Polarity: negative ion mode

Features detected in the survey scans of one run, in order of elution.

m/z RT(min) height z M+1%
689.121 7.19 1.1e1 - -
630.584 7.19 1.1e1 - -
300.774 7.21 2.8e1 - -
449.682 7.21 2.2e1 - -
322.743 7.21 2.1e1 - -
296.777 7.21 1.9e1 - -
623.146 7.23 2.6e1 - -
186.882 7.23 1.4e1 - -
648.634 7.23 9.1e0 - -
148.898 7.24 2.8e1 - -
192.883 7.24 1.7e1 - -
598.647 7.24 1.1e1 - -
647.631 7.24 1.1e1 - -
247.929 7.24 1.0e1 - -
246.848 7.26 2.7e1 - -
142.891 7.26 2.4e1 - -
238.858 7.26 2.3e1 - -
217.819 7.26 1.8e1 - -
206.873 7.26 1.3e1 - -
493.240 7.26 1.3e1 - -
242.854 7.28 2.6e1 - -
296.785 7.28 2.3e1 - -
446.684 7.28 2.1e1 - -
436.672 7.30 1.5e1 - -
301.778 7.31 3.9e1 - -
145.891 7.31 2.2e1 - -
318.753 7.31 1.8e1 - -
166.884 7.31 1.7e1 - -
219.823 7.33 2.3e1 - -
257.822 7.33 1.0e1 - -
312.773 7.33 9.2e0 - -
531.687 7.35 2.3e1 - -
494.704 7.35 2.1e1 - -
320.744 7.36 2.1e1 - -
297.805 7.36 1.4e1 - -
330.757 7.36 9.1e0 - -
220.820 7.38 3.1e1 - -
101.964 7.38 2.1e1 - -
319.742 7.38 1.7e1 - -
494.244 7.38 1.5e1 - -
219.815 7.38 1.1e1 - -
702.096 7.40 1.9e1 - -
270.854 7.41 3.2e1 - -
691.100 7.41 2.0e1 - -
233.811 7.41 1.1e1 - -
364.714 7.43 3.0e1 - -
442.664 7.43 2.0e1 - -
184.884 7.43 1.6e1 - -
377.691 7.43 1.5e1 - -
584.577 7.43 1.3e1 - -
669.140 7.43 1.2e1 - -
310.773 7.45 3.0e1 - -
496.712 7.45 2.5e1 - -
693.099 7.45 2.0e1 - -
690.110 7.45 1.5e1 - -
559.623 7.45 1.2e1 - -
420.780 7.47 1.3e1 - -
171.128 7.47 1.2e1 - -
140.896 7.48 2.3e1 - -
418.775 7.48 2.2e1 - -
291.790 7.48 9.1e0 - -
484.670 7.50 1.6e1 - -
243.807 7.50 1.3e1 - -
303.780 7.52 3.1e1 - -
621.140 7.52 2.5e1 - -
318.757 7.52 2.3e1 - -
145.890 7.52 1.8e1 - -
243.848 7.52 1.7e1 - -
316.743 7.52 1.1e1 - -
746.496 7.52 8.1e0 - -
266.805 7.52 7.2e0 - -
250.937 7.53 2.3e1 - -
322.751 7.53 2.3e1 - -
192.880 7.53 1.5e1 - -
237.861 7.53 1.5e1 - -
383.710 7.53 9.1e0 - -
299.775 7.55 3.0e1 - -
248.931 7.55 2.2e1 - -
494.262 7.55 1.2e1 - -
189.886 7.55 1.2e1 - -
672.564 7.55 1.0e1 - -
104.926 7.55 9.1e0 - -
262.812 7.57 1.9e1 - -
200.883 7.58 2.7e1 - -
184.887 7.58 2.0e1 - -
506.596 7.58 1.1e1 - -
206.870 7.58 9.8e0 - -
360.719 7.60 3.2e1 - -
364.720 7.60 2.9e1 - -
270.858 7.60 2.7e1 - -
312.776 7.60 2.1e1 - -
401.793 7.60 2.0e1 - -
493.251 7.62 3.4e1 - -
102.932 7.62 3.0e1 - -
145.895 7.62 2.8e1 - -
362.716 7.64 2.6e1 - -
238.861 7.64 2.3e1 - -
143.893 7.65 3.3e1 - -
242.855 7.65 3.1e1 - -
322.746 7.65 2.8e1 - -
190.880 7.65 2.5e1 - -
243.849 7.65 1.7e1 - -
174.857 7.65 1.5e1 - -
316.855 7.65 1.5e1 - -
374.720 7.65 1.2e1 - -
497.719 7.65 8.1e0 - -
429.788 7.67 3.3e1 - -
299.779 7.67 2.9e1 - -
137.003 7.67 2.5e1 - -
236.857 7.67 2.3e1 - -
261.815 7.67 1.7e1 - -
218.821 7.69 1.9e1 - -
204.882 7.69 1.8e1 - -
259.818 7.69 1.6e1 - -
412.742 7.69 1.6e1 - -
102.958 7.69 1.5e1 - -
219.824 7.70 1.4e1 - -
301.776 7.72 3.3e1 - -
531.702 7.72 2.8e1 - -
480.671 7.72 1.4e1 - -
220.820 7.74 2.8e1 - -
262.815 7.74 2.6e1 - -
298.787 7.75 2.7e1 - -
137.002 7.75 2.2e1 - -
512.601 7.75 1.2e1 - -
450.754 7.75 1.1e1 - -
317.750 7.77 1.4e1 - -
334.771 7.77 1.3e1 - -
244.849 7.79 3.3e1 - -
166.884 7.79 2.2e1 - -
390.792 7.79 2.0e1 - -
174.855 7.79 1.5e1 - -
310.771 7.81 3.6e1 - -
429.779 7.81 2.1e1 - -
248.934 7.81 1.9e1 - -
506.607 7.81 1.3e1 - -
536.678 7.81 1.2e1 - -
537.674 7.81 1.0e1 - -
270.853 7.82 3.2e1 - -
246.927 7.82 1.8e1 - -
753.530 7.82 8.1e0 - -
362.710 7.84 3.3e1 - -
142.891 7.84 2.6e1 - -
174.893 7.84 1.9e1 - -
204.882 7.84 1.4e1 - -
246.849 7.86 3.4e1 - -
220.824 7.86 2.9e1 - -
219.818 7.86 1.5e1 - -
477.677 7.86 1.0e1 - -
303.779 7.87 3.2e1 - -
148.895 7.87 2.2e1 - -
245.847 7.87 1.5e1 - -
518.090 7.87 1.3e1 - -
310.777 7.89 3.3e1 - -
521.099 7.89 2.0e1 - -
558.633 7.89 1.9e1 - -
163.884 7.89 1.9e1 - -
296.788 7.91 2.1e1 - -
442.667 7.91 1.4e1 - -
240.855 7.92 3.6e1 - -
171.132 7.92 2.2e1 - -
437.102 7.92 2.0e1 - -
401.798 7.92 1.6e1 - -
243.805 7.92 1.3e1 - -
447.653 7.92 1.3e1 - -
589.609 7.92 1.1e1 - -
342.842 7.94 2.3e1 - -
102.962 7.94 1.8e1 - -
494.715 7.96 1.9e1 - -
216.818 7.96 1.3e1 - -
240.861 7.98 3.6e1 - -
248.930 7.98 2.4e1 - -
348.825 7.98 1.1e1 - -
219.821 7.99 2.4e1 - -
148.900 7.99 2.3e1 - -
344.846 8.01 2.8e1 - -
531.707 8.01 2.1e1 - -
303.775 8.03 3.1e1 - -
256.815 8.03 1.8e1 - -
452.669 8.03 1.6e1 - -
365.718 8.03 1.5e1 - -
340.851 8.04 2.4e1 - -
320.744 8.04 2.3e1 - -
490.765 8.04 2.1e1 - -
565.258 8.04 1.4e1 - -
182.931 8.04 1.2e1 - -
322.755 8.06 2.1e1 - -
247.926 8.06 1.7e1 - -
317.756 8.06 1.5e1 - -
244.844 8.08 3.1e1 - -
190.883 8.08 2.9e1 - -
100.927 8.08 2.3e1 - -
508.609 8.08 1.2e1 - -
262.811 8.09 2.5e1 - -
299.774 8.09 2.4e1 - -
220.826 8.09 2.1e1 - -
145.891 8.09 2.0e1 - -
429.789 8.11 2.8e1 - -
298.782 8.11 2.8e1 - -
102.932 8.11 2.7e1 - -
